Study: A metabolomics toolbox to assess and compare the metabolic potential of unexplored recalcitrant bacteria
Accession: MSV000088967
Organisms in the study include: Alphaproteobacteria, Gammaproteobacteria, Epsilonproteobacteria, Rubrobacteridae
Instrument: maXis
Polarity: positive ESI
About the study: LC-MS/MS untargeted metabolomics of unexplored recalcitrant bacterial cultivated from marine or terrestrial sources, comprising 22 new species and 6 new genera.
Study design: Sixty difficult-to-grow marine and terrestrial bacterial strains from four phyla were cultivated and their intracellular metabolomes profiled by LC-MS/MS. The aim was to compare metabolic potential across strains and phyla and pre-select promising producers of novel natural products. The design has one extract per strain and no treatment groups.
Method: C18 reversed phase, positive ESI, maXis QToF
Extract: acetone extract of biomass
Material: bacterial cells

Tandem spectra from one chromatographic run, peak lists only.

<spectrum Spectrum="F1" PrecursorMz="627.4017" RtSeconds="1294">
<m_z>627.402 596.881 596.382 311.296</m_z>
<rel>100 3 5 3</rel>
</spectrum>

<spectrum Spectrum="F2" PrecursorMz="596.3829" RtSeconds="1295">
<m_z>596.383 595.385</m_z>
<rel>100 10</rel>
</spectrum>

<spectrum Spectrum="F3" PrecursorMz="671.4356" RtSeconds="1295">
<m_z>671.434 669.418 605.388 265.962 226.952 129.988</m_z>
<rel>100 6 8 14 9 6</rel>
</spectrum>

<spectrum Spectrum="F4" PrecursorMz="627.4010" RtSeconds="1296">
<m_z>627.402 596.884 596.383 311.296</m_z>
<rel>100 3 4 3</rel>
</spectrum>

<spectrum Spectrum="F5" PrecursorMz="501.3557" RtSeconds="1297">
<m_z>501.356 226.953 158.965 90.976</m_z>
<rel>100 30 19 13</rel>
</spectrum>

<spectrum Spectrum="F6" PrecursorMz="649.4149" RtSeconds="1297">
<m_z>649.416 618.398 219.061</m_z>
<rel>100 6 4</rel>
</spectrum>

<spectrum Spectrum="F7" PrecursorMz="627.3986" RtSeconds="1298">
<m_z>627.459 627.401 626.902 626.396</m_z>
<rel>19 100 11 16</rel>
</spectrum>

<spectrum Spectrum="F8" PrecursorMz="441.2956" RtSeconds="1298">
<m_z>441.298 315.157</m_z>
<rel>100 15</rel>
</spectrum>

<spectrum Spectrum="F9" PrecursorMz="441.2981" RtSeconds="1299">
<m_z>441.298 315.157</m_z>
<rel>100 12</rel>
</spectrum>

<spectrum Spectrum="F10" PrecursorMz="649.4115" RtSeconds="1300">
<m_z>649.415 618.398</m_z>
<rel>100 5</rel>
</spectrum>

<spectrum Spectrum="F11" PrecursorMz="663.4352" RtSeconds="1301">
<m_z>663.437 661.923 661.420 632.411</m_z>
<rel>100 18 17 7</rel>
</spectrum>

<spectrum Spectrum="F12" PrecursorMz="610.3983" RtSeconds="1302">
<m_z>610.398 227.201</m_z>
<rel>100 4</rel>
</spectrum>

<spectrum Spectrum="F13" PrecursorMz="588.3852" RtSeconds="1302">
<m_z>588.385 455.348 227.201</m_z>
<rel>100 3 4</rel>
</spectrum>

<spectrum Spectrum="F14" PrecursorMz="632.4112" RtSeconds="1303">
<m_z>632.411 362.927 227.201 226.952 90.977</m_z>
<rel>100 6 7 25 12</rel>
</spectrum>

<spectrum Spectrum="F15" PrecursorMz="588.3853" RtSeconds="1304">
<m_z>588.386 227.202</m_z>
<rel>100 3</rel>
</spectrum>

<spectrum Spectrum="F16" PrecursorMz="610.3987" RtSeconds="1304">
<m_z>610.398 227.201</m_z>
<rel>100 5</rel>
</spectrum>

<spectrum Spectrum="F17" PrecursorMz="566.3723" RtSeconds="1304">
<m_z>566.372 362.928 227.201 226.952 158.965 90.977</m_z>
<rel>100 4 2 21 2 7</rel>
</spectrum>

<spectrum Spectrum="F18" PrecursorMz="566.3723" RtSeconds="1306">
<m_z>566.373 362.928 227.202 226.952 158.964 90.977</m_z>
<rel>100 4 4 27 2 7</rel>
</spectrum>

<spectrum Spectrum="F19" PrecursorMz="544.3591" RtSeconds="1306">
<m_z>544.359 124.087</m_z>
<rel>100 4</rel>
</spectrum>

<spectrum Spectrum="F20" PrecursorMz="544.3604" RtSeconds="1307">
<m_z>544.359 124.087</m_z>
<rel>100 4</rel>
</spectrum>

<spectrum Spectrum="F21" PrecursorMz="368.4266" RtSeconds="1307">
<m_z>368.426</m_z>
<rel>100</rel>
</spectrum>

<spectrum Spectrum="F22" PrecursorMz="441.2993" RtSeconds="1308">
<m_z>441.299 315.158</m_z>
<rel>100 12</rel>
</spectrum>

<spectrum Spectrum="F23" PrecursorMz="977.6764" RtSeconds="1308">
<m_z>977.676 226.953</m_z>
<rel>100 5</rel>
</spectrum>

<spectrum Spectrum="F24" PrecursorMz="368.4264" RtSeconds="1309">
<m_z>368.426</m_z>
<rel>100</rel>
</spectrum>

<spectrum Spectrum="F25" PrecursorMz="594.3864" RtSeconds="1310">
<m_z>594.385 593.895 593.394</m_z>
<rel>100 4 6</rel>
</spectrum>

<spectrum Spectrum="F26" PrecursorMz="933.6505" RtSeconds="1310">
<m_z>933.648 730.503 226.952</m_z>
<rel>100 3 4</rel>
</spectrum>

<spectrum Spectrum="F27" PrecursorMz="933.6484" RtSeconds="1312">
<m_z>933.650 226.953</m_z>
<rel>100 5</rel>
</spectrum>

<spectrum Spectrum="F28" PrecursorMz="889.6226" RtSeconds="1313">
<m_z>889.625 226.951</m_z>
<rel>100 2</rel>
</spectrum>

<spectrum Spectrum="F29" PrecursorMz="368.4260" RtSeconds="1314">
<m_z>368.426 60.081</m_z>
<rel>100 3</rel>
</spectrum>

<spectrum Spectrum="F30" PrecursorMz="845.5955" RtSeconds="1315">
<m_z>845.596 845.089 844.586</m_z>
<rel>100 3 2</rel>
</spectrum>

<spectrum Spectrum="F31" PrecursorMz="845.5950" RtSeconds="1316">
<m_z>845.596 226.953</m_z>
<rel>100 3</rel>
</spectrum>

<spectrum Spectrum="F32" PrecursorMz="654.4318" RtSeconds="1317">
<m_z>654.433 651.936 619.410</m_z>
<rel>100 3 4</rel>
</spectrum>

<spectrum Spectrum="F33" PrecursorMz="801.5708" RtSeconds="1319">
<m_z>801.571 226.952</m_z>
<rel>100 4</rel>
</spectrum>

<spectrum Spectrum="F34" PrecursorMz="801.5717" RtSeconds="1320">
<m_z>801.573</m_z>
<rel>100</rel>
</spectrum>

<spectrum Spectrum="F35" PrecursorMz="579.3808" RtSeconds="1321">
<m_z>579.380</m_z>
<rel>100</rel>
</spectrum>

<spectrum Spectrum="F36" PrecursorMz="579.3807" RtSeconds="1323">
<m_z>579.381</m_z>
<rel>100</rel>
</spectrum>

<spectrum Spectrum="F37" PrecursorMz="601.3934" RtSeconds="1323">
<m_z>601.393 171.139</m_z>
<rel>100 2</rel>
</spectrum>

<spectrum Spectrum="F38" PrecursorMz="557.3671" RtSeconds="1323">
<m_z>557.367</m_z>
<rel>100</rel>
</spectrum>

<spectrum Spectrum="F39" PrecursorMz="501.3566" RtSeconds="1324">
<m_z>501.357 499.340 226.952 158.965 90.977</m_z>
<rel>100 5 33 16 18</rel>
</spectrum>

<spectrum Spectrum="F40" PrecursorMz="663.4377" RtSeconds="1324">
<m_z>663.437 597.398 457.365</m_z>
<rel>100 2 2</rel>
</spectrum>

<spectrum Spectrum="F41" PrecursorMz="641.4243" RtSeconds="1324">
<m_z>641.423 639.410</m_z>
<rel>100 3</rel>
</spectrum>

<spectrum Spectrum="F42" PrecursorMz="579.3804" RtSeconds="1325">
<m_z>579.380</m_z>
<rel>100</rel>
</spectrum>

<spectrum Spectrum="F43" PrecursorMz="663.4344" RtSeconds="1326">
<m_z>663.435 596.388</m_z>
<rel>100 2</rel>
</spectrum>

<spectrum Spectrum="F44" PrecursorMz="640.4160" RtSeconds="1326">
<m_z>640.417 638.424 637.922</m_z>
<rel>100 3 6</rel>
</spectrum>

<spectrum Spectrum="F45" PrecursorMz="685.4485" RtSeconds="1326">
<m_z>685.450 683.433 619.411 618.908 618.405</m_z>
<rel>100 2 2 2 3</rel>
</spectrum>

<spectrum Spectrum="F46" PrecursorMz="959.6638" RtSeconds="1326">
<m_z>959.665 226.952</m_z>
<rel>100 5</rel>
</spectrum>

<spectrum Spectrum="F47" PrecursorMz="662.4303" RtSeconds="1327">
<m_z>662.430 660.436 659.938 596.390 337.239</m_z>
<rel>100 2 4 1 1</rel>
</spectrum>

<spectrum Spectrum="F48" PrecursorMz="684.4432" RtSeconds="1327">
<m_z>684.443 682.446 681.946 618.904 618.402</m_z>
<rel>100 3 3 2 3</rel>
</spectrum>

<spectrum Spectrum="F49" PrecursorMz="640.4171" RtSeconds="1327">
<m_z>640.418 638.426 637.926</m_z>
<rel>100 3 5</rel>
</spectrum>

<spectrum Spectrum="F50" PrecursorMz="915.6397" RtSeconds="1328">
<m_z>915.639 90.977</m_z>
<rel>100 4</rel>
</spectrum>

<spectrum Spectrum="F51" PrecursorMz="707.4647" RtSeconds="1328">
<m_z>707.463 705.614 641.422 640.918 640.415 405.348 226.952 115.087 70.065</m_z>
<rel>100 6 3 3 4 3 2 3 4</rel>
</spectrum>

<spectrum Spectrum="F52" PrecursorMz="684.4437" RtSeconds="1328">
<m_z>684.443 682.452 681.947 618.403 309.280</m_z>
<rel>100 2 3 1 1</rel>
</spectrum>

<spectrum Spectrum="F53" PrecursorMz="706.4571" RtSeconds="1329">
<m_z>706.456 704.469 703.963 641.424 640.419 405.348 309.280 293.213 115.088 70.065</m_z>
<rel>100 4 3 2 3 2 2 2 3 2</rel>
</spectrum>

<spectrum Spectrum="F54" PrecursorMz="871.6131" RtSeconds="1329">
<m_z>871.613 870.085 869.585 869.081</m_z>
<rel>100 4 9 10</rel>
</spectrum>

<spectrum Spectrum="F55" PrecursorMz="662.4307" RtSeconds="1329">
<m_z>662.430 660.425 659.932</m_z>
<rel>100 2 3</rel>
</spectrum>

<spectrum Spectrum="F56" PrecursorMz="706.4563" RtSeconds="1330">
<m_z>706.457 704.473 704.441 703.962 640.418 405.349 309.280 293.213 115.087 70.065</m_z>
<rel>100 3 2 4 3 2 1 1 2 3</rel>
</spectrum>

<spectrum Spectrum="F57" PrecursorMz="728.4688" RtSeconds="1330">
<m_z>728.470 725.976 662.931 662.430 309.280</m_z>
<rel>100 4 3 4 3</rel>
</spectrum>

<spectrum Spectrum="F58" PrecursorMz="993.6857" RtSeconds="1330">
<m_z>993.685</m_z>
<rel>100</rel>
</spectrum>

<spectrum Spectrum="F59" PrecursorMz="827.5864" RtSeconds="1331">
<m_z>827.586 226.951</m_z>
<rel>100 5</rel>
</spectrum>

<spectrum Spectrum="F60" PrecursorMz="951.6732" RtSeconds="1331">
<m_z>951.671 949.659</m_z>
<rel>85 100</rel>
</spectrum>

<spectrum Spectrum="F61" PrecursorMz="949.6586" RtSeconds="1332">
<m_z>949.659 226.952</m_z>
<rel>100 3</rel>
</spectrum>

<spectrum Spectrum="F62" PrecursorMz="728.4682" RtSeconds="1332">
<m_z>728.469 726.477 725.975 663.435 662.930 662.430</m_z>
<rel>100 3 2 2 3 5</rel>
</spectrum>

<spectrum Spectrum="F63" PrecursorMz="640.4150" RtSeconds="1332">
<m_z>640.418 639.459 639.410</m_z>
<rel>100 2 3</rel>
</spectrum>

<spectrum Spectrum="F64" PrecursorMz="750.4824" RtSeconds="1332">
<m_z>750.483 748.491 684.948 684.444 226.952</m_z>
<rel>100 3 3 4 2</rel>
</spectrum>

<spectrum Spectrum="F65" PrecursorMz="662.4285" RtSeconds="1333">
<m_z>662.430 293.211</m_z>
<rel>100 1</rel>
</spectrum>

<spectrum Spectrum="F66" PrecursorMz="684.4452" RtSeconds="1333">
<m_z>684.443 618.406 293.211</m_z>
<rel>100 1 1</rel>
</spectrum>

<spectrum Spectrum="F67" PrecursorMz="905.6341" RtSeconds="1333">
<m_z>905.633 702.473 430.915 362.927 90.977</m_z>
<rel>100 4 3 3 4</rel>
</spectrum>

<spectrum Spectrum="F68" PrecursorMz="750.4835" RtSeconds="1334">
<m_z>750.482 748.465 684.441</m_z>
<rel>100 3 5</rel>
</spectrum>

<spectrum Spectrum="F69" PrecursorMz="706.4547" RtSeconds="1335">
<m_z>706.456 309.279 293.215 116.070 115.086 70.065</m_z>
<rel>100 2 2 1 2 2</rel>
</spectrum>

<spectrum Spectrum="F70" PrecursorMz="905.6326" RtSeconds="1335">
<m_z>905.633 702.471 430.913 362.926 226.951 90.977</m_z>
<rel>100 7 5 4 6 5</rel>
</spectrum>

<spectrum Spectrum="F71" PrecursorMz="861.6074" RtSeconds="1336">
<m_z>861.606 859.627</m_z>
<rel>100 5</rel>
</spectrum>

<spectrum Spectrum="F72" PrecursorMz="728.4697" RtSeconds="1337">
<m_z>728.469 727.598</m_z>
<rel>100 4</rel>
</spectrum>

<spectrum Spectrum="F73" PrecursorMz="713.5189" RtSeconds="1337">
<m_z>713.517 713.463</m_z>
<rel>100 5</rel>
</spectrum>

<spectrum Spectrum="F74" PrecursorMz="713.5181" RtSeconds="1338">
<m_z>713.518 418.199 265.963</m_z>
<rel>100 4 4</rel>
</spectrum>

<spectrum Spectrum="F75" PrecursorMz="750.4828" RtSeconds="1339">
<m_z>750.482 716.000 715.495 293.212</m_z>
<rel>100 5 4 3</rel>
</spectrum>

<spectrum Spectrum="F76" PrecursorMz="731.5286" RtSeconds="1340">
<m_z>731.527 729.976 729.473 728.969 662.426</m_z>
<rel>100 15 20 18 4</rel>
</spectrum>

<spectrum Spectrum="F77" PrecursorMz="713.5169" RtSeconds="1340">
<m_z>713.960 713.518</m_z>
<rel>14 100</rel>
</spectrum>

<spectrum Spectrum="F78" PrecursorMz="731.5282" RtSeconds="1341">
<m_z>731.528 729.980 729.475 728.972 226.953</m_z>
<rel>100 10 15 11 4</rel>
</spectrum>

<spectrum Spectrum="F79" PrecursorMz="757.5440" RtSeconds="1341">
<m_z>757.544 689.457 688.456</m_z>
<rel>100 3 6</rel>
</spectrum>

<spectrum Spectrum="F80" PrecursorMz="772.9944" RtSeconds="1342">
<m_z>772.997 702.469 430.915 362.928 226.952 158.964 90.977</m_z>
<rel>100 10 10 8 24 6 20</rel>
</spectrum>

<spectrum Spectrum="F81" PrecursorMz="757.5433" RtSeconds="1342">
<m_z>757.543 689.456 688.455 226.952</m_z>
<rel>100 4 7 3</rel>
</spectrum>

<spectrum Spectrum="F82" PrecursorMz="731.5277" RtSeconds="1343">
<m_z>731.528 729.975 729.474 728.968</m_z>
<rel>100 9 14 12</rel>
</spectrum>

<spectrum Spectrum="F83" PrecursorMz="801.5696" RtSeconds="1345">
<m_z>801.570</m_z>
<rel>100</rel>
</spectrum>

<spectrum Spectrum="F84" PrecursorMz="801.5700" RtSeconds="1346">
<m_z>801.570</m_z>
<rel>100</rel>
</spectrum>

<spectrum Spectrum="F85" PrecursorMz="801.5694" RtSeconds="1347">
<m_z>801.569 226.951</m_z>
<rel>100 3</rel>
</spectrum>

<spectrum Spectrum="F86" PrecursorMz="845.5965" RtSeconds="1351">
<m_z>845.597 643.430 226.953</m_z>
<rel>100 3 4</rel>
</spectrum>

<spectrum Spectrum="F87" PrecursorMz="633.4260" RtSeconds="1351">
<m_z>633.426 362.927 294.939 226.952 158.964 90.977</m_z>
<rel>100 10 4 45 3 20</rel>
</spectrum>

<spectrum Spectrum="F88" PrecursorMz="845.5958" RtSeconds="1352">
<m_z>845.596 644.434 643.432 233.077 226.952</m_z>
<rel>100 2 5 5 3</rel>
</spectrum>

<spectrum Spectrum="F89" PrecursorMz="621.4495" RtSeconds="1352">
<m_z>621.449 619.909 619.438 619.412 588.393 483.377</m_z>
<rel>100 7 7 10 4 6</rel>
</spectrum>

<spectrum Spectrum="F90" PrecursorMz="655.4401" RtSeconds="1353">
<m_z>655.440 653.424</m_z>
<rel>100 3</rel>
</spectrum>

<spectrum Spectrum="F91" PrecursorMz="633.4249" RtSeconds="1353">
<m_z>633.426 430.914 362.927 226.952 90.977</m_z>
<rel>100 5 14 58 26</rel>
</spectrum>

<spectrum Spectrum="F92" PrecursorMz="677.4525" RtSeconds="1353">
<m_z>677.453 675.440</m_z>
<rel>100 3</rel>
</spectrum>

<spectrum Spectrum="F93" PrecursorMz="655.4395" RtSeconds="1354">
<m_z>655.439 620.423</m_z>
<rel>100 3</rel>
</spectrum>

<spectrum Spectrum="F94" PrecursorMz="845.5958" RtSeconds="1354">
<m_z>845.596 643.430 226.951</m_z>
<rel>100 8 4</rel>
</spectrum>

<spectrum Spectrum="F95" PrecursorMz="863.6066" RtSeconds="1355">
<m_z>863.609 861.556</m_z>
<rel>100 6</rel>
</spectrum>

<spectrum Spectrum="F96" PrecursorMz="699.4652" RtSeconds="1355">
<m_z>699.466 633.427 362.927 226.952 90.977</m_z>
<rel>100 4 7 13 11</rel>
</spectrum>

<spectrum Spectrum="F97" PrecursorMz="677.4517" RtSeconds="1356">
<m_z>677.451 642.428 611.913 611.414</m_z>
<rel>100 5 4 7</rel>
</spectrum>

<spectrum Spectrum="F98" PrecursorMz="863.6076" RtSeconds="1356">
<m_z>863.606</m_z>
<rel>100</rel>
</spectrum>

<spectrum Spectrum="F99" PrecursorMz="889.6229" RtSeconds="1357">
<m_z>889.622 265.963 90.977</m_z>
<rel>100 2 3</rel>
</spectrum>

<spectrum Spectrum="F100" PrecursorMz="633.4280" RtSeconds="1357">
<m_z>633.426 602.399 362.927 294.938 226.951 158.964 90.977</m_z>
<rel>100 2 5 2 18 2 10</rel>
</spectrum>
